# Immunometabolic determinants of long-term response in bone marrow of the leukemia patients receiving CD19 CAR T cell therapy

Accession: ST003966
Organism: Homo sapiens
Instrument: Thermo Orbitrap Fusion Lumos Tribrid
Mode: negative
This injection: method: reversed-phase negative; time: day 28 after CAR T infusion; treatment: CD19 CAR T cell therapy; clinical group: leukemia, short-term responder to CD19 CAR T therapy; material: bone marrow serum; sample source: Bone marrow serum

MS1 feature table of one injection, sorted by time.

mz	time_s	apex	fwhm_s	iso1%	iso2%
837.782	390	1.3e6	2	67	-
833.275	390	1.0e6	2	101	-
172.937	390	8.1e5	58	-	-
828.800	390	6.7e5	2	82	-
848.773	390	5.4e5	2	75	-
825.794	390	5.0e5	2	76	-
844.266	390	3.5e5	2	117	-
839.789	390	3.4e5	2	59	-
856.780	390	3.2e5	2	70	-
836.784	390	3.1e5	2	92	-
859.765	390	2.2e5	2	60	-
399.166	391	3.8e5	2	18	-
441.236	392	7.3e5	3	23	-
230.997	392	2.5e5	3	-	-
782.291	392	2.3e5	2	83	-
277.156	393	5.6e5	2	-	-
427.219	394	2.2e5	3	-	-
401.182	394	6.6e5	3	23	-
757.831	394	5.7e5	2	70	-
121.029	394	4.0e5	14	-	-
273.007	395	1.0e6	3	9	-
275.023	395	6.4e5	3	11	-
1089.414	396	2.0e5	2	-	-
215.092	396	5.3e5	13	11	-
160.842	396	4.6e5	40	-	-
544.203	396	3.7e5	3	61	-
441.198	396	3.5e5	2	-	-
236.988	396	3.3e5	4	-	-
265.031	396	2.9e5	4	-	-
319.984	397	1.2e6	4	9	-
259.014	397	7.6e5	4	9	6
367.051	397	5.9e5	3	21	-
187.014	397	5.7e5	4	-	-
343.071	397	4.6e5	3	18	-
404.041	397	4.5e5	3	20	-
162.839	397	4.4e5	30	-	-
349.909	397	3.7e5	3	-	-
273.978	397	3.3e5	4	-	-
299.926	397	3.2e5	3	-	-
309.955	397	3.0e5	3	-	-
